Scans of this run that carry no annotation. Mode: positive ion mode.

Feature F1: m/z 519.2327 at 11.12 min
-----
181.028 2.0
203.085 3.2
233.096 37.5
283.112 1.5
313.123 3.5
331.134 2.1
369.186 12.7
387.197 3.2
463.169 46.7
519.232 100.0
-----

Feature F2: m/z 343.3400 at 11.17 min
-----
94.019 46.8
143.012 60.4
159.119 47.1
198.058 46.0
240.233 78.8
243.100 49.8
287.027 75.2
313.006 74.9
325.044 100.0
325.221 81.8
-----

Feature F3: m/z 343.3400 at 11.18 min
-----
172.175 24.1
240.178 14.5
243.145 37.0
280.224 100.0
294.291 15.6
295.190 18.9
298.311 42.6
313.088 31.3
325.267 54.6
326.249 12.4
-----

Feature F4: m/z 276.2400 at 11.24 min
-----
161.137 5.5
175.179 5.8
231.241 3.1
241.223 20.2
258.263 11.3
259.246 100.0
-----

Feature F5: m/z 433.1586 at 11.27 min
-----
215.114 11.6
223.048 8.5
244.951 13.1
279.118 33.8
321.021 47.5
322.877 4.2
335.187 9.0
377.102 100.0
388.337 3.5
415.434 5.5
-----

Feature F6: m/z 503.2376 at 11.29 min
-----
315.152 58.3
353.237 97.8
354.316 3.6
371.213 100.0
447.185 36.4
485.512 7.4
486.426 6.4
-----

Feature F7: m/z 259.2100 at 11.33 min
-----
145.057 5.3
159.172 5.9
161.140 9.5
171.081 7.6
175.136 37.0
185.108 5.0
189.130 10.3
203.138 3.6
231.194 25.9
241.193 100.0
-----

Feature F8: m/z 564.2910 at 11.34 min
-----
203.085 3.6
233.096 36.1
266.140 5.5
313.122 4.0
320.259 4.2
331.133 3.1
369.187 12.3
387.197 3.8
463.169 45.1
519.232 100.0
-----

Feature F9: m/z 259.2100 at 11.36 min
-----
145.000 3.8
159.123 3.8
161.161 8.6
171.119 7.3
173.163 4.3
175.156 35.9
185.190 5.1
189.088 8.3
231.202 23.4
241.196 100.0
-----

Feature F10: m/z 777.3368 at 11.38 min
-----
434.182 8.4
477.149 10.1
688.326 6.4
706.131 5.6
742.337 8.4
746.331 8.4
759.319 47.5
760.500 100.0
761.826 7.1
768.864 7.8
-----

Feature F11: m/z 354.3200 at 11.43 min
-----
103.076 100.0
119.071 6.3
202.904 4.1
209.225 4.3
224.270 4.3
285.013 20.1
318.248 6.2
-----

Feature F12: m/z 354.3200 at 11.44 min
-----
103.013 100.0
175.154 55.2
267.049 37.2
283.069 15.5
298.108 14.2
309.207 28.7
312.196 10.8
322.151 22.6
336.263 57.4
337.279 63.1
-----

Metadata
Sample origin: Mus musculus
Mass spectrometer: LTQ Orbitrap Velos
Preparation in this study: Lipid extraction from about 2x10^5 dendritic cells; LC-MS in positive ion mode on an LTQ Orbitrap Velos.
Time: 0 h
Material: dendritic cells
Method: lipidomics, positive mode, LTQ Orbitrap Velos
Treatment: untreated
Data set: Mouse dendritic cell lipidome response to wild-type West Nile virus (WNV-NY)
